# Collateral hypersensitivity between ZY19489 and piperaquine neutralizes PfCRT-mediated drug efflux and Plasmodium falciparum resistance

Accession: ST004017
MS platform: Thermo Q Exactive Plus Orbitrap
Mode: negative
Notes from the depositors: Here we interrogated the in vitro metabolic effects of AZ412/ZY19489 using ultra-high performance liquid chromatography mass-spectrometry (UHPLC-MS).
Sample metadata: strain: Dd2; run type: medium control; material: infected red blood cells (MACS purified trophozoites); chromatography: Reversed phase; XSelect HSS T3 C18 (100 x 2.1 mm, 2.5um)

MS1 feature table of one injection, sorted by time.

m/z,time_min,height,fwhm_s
513.355,18.44,6.8e4,8
360.162,18.45,5.3e5,5
456.309,18.45,4.6e5,4
359.166,18.45,4.0e5,6
523.340,18.45,3.0e5,7
449.303,18.45,2.7e5,5
262.122,18.45,2.0e5,6
473.324,18.45,1.8e5,6
485.324,18.45,1.7e5,6
524.371,18.45,1.6e5,6
324.122,18.45,1.4e5,6
511.340,18.45,1.4e5,7
374.178,18.45,1.3e5,8
533.394,18.45,1.3e5,6
529.349,18.45,1.3e5,6
399.360,18.45,1.2e5,7
484.340,18.45,1.2e5,6
527.371,18.45,1.2e5,7
499.303,18.45,1.1e5,6
252.138,18.45,1.1e5,7
611.315,18.45,1.1e5,4
493.329,18.45,9.9e4,7
526.387,18.45,9.8e4,7
761.619,18.45,9.0e4,4
482.361,18.45,8.9e4,5
610.319,18.45,8.5e4,5
553.350,18.45,8.4e4,6
402.177,18.45,8.0e4,6
495.309,18.45,7.4e4,7
552.403,18.45,7.1e4,5
508.340,18.45,6.9e4,5
338.271,18.46,4.6e5,7
470.324,18.46,1.6e5,6
537.355,18.46,1.2e5,8
565.423,18.46,7.4e4,5
452.267,18.47,4.4e5,5
509.324,18.47,1.0e5,9
497.361,18.47,9.9e4,12
334.166,18.47,9.4e4,14
495.345,18.48,3.7e5,6
434.303,18.48,2.9e5,6
284.253,18.48,8.2e4,4
538.387,18.49,1.1e5,8
303.193,18.49,9.5e4,21
538.350,18.49,8.6e4,8
267.172,18.50,2.3e5,7
489.296,18.50,1.4e5,4
352.286,18.50,7.1e4,7
274.167,18.51,6.5e5,7
481.329,18.51,2.2e5,5
364.196,18.51,1.4e5,5
364.160,18.51,8.2e4,4
363.200,18.51,6.8e4,6
527.444,18.51,6.8e4,7
483.345,18.52,2.2e5,5
260.151,18.52,1.7e5,11
322.164,18.52,1.2e5,4
255.172,18.52,1.1e5,14
340.177,18.52,9.8e4,39
466.282,18.52,7.1e4,5
345.189,18.53,4.4e5,5
252.125,18.53,1.7e5,11
555.330,18.53,1.5e5,4
321.183,18.53,1.3e5,9
441.335,18.54,3.1e5,7
455.350,18.54,2.5e5,5
356.281,18.54,1.6e5,5
539.371,18.54,1.1e5,7
555.366,18.54,1.1e5,5
384.277,18.54,8.5e4,4
430.204,18.54,8.1e4,5
499.449,18.54,7.1e4,6
278.153,18.55,3.5e5,6
402.212,18.55,3.5e5,5
593.382,18.55,2.0e5,4
401.216,18.55,1.7e5,5
347.211,18.55,8.9e4,9
359.183,18.55,8.4e4,5
331.180,18.56,3.0e5,5
369.277,18.56,2.7e5,7
453.444,18.56,2.2e5,10
306.185,18.56,2.1e5,5
328.287,18.56,2.1e5,6
250.158,18.56,1.8e5,5
301.214,18.56,1.7e5,20
481.310,18.56,1.6e5,5
362.198,18.56,1.5e5,7
271.167,18.56,1.3e5,6
304.169,18.56,1.2e5,8
375.279,18.56,1.2e5,5
445.321,18.56,1.1e5,6
326.162,18.56,1.1e5,22
277.169,18.56,1.1e5,5
321.196,18.56,1.1e5,7
318.185,18.56,1.0e5,6
312.146,18.56,9.6e4,6
320.151,18.56,9.5e4,10
406.280,18.56,7.9e4,8
276.138,18.56,7.0e4,8
252.197,18.57,2.8e5,5
358.278,18.57,1.4e5,5
264.138,18.57,1.1e5,6
334.233,18.57,9.1e4,4
333.177,18.57,7.4e4,5
333.196,18.58,2.7e5,6
367.297,18.58,2.4e5,6
327.266,18.58,1.3e5,6
307.240,18.58,1.2e5,5
353.050,18.58,9.6e4,7
525.409,18.58,9.4e4,4
282.149,18.58,9.4e4,6
335.193,18.58,8.8e4,5
302.153,18.58,8.5e4,5
261.138,18.58,8.2e4,4
353.282,18.59,6.1e5,10
277.133,18.59,2.0e5,4
286.203,18.59,1.9e5,12
348.182,18.59,1.6e5,7
285.183,18.59,1.5e5,13
468.309,18.59,1.3e5,5
340.286,18.59,1.3e5,6
314.162,18.59,1.3e5,10
451.319,18.59,1.3e5,6
293.140,18.59,1.1e5,15
290.134,18.59,1.1e5,6
342.266,18.59,9.8e4,5
495.418,18.59,9.5e4,5
251.166,18.59,8.5e4,5
361.264,18.59,8.4e4,4
447.337,18.59,8.2e4,6
433.358,18.59,7.8e4,5
280.133,18.59,7.8e4,4
306.148,18.59,7.3e4,6
336.255,18.59,7.2e4,6
437.303,18.60,5.9e5,8
301.177,18.60,5.1e5,5
304.177,18.60,2.8e5,7
348.219,18.60,1.4e5,7
452.314,18.60,8.2e4,5
536.371,18.60,7.8e4,8
293.188,18.61,1.7e5,6
313.178,18.61,8.4e4,5
400.308,18.61,7.2e4,7
345.196,18.62,3.8e5,5
354.266,18.62,3.6e5,7
251.177,18.62,2.9e5,7
520.377,18.62,9.7e4,4
386.179,18.62,8.9e4,7
385.182,18.62,8.7e4,8
257.140,18.62,7.9e4,7
411.324,18.62,6.9e4,16
297.960,18.62,6.7e4,4
421.308,18.63,2.6e5,4
281.140,18.63,1.6e5,5
343.171,18.63,1.5e5,8
438.306,18.63,1.4e5,8
262.182,18.63,1.2e5,7
535.318,18.63,8.4e4,5
534.322,18.63,7.7e4,5
344.167,18.64,2.1e5,8
292.155,18.64,9.8e4,11
337.250,18.65,7.6e4,14
298.167,18.66,3.5e5,5
352.177,18.67,3.5e5,6
267.208,18.67,2.4e5,6
438.287,18.67,1.8e5,4
276.160,18.67,1.3e5,11
324.146,18.67,1.0e5,7
296.224,18.67,8.9e4,6
475.355,18.67,8.7e4,5
475.280,18.67,7.7e4,4
351.266,18.68,5.2e5,6
453.298,18.68,4.3e5,5
333.154,18.68,2.2e5,5
381.277,18.68,1.7e5,12
439.319,18.68,1.6e5,10
312.230,18.68,1.6e5,5
372.251,18.68,1.6e5,6
368.318,18.68,1.5e5,6
439.355,18.68,1.5e5,9
334.185,18.68,1.4e5,12
454.282,18.68,1.2e5,4
332.158,18.68,1.0e5,5
453.334,18.68,9.5e4,11
440.303,18.68,9.1e4,5
333.189,18.68,7.5e4,6
493.366,18.68,7.0e4,5
335.170,18.69,3.4e5,6
470.324,18.69,3.2e5,5
296.151,18.69,2.2e5,6
256.192,18.69,2.2e5,6
454.330,18.69,2.2e5,5
509.360,18.69,2.1e5,14
334.174,18.69,1.7e5,5
326.215,18.69,1.5e5,6
471.308,18.69,1.3e5,4
491.350,18.69,1.1e5,5
526.340,18.69,1.1e5,5
333.219,18.69,1.1e5,5
508.376,18.69,1.0e5,6
